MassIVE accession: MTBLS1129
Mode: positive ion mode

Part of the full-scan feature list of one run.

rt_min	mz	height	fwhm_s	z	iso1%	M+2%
3.34	952.520	1.5e4	4	-	-	-
3.34	952.632	1.4e4	4	-	-	-
3.34	846.167	1.2e4	5	-	-	-
3.34	576.377	7.7e3	3	1	30	-
3.34	645.320	6.2e3	2	3	125	-
3.34	857.876	6.0e3	5	-	-	-
3.34	535.990	5.6e3	3	2	75	-
3.34	683.682	4.4e3	2	-	-	-
3.34	522.508	4.3e3	2	2	92	-
3.35	779.705	2.3e4	4	-	-	-
3.35	659.984	7.0e3	3	-	-	-
3.35	603.287	4.6e3	3	3	105	-
3.35	766.700	3.5e3	4	-	-	-
3.35	766.856	3.5e3	6	-	-	-
3.35	240.150	2.0e4	2	-	-	-
3.35	592.367	1.9e4	2	1	29	-
3.35	705.141	1.7e4	3	-	-	-
3.35	732.450	9.8e3	2	1	33	25
3.35	574.358	6.6e3	3	1	32	-
3.35	560.539	4.5e3	2	2	85	-
3.35	556.348	4.4e3	3	-	-	-
3.36	370.504	1.9e4	2	3	66	-
3.36	555.253	1.3e4	2	2	54	-
3.36	939.852	8.8e3	3	-	-	-
3.36	722.886	7.1e3	2	2	72	-
3.36	678.849	6.1e3	2	2	87	-
3.36	560.793	5.5e3	3	-	-	-
3.36	547.270	5.3e3	2	2	77	-
3.36	738.137	4.1e3	3	-	-	-
3.36	939.954	1.0e4	6	-	-	-
3.36	650.823	7.1e3	2	-	-	-
3.36	939.737	6.3e3	5	3	164	-
3.36	679.346	4.9e3	3	2	54	-
3.36	737.885	3.5e3	2	2	129	-
3.37	675.328	8.8e3	2	3	101	-
3.37	687.977	6.1e3	2	-	-	-
3.37	940.293	4.9e3	6	-	-	-
3.37	563.763	4.7e3	3	2	67	-
3.37	516.486	4.7e3	3	-	-	-
3.37	516.241	4.5e3	2	2	68	-
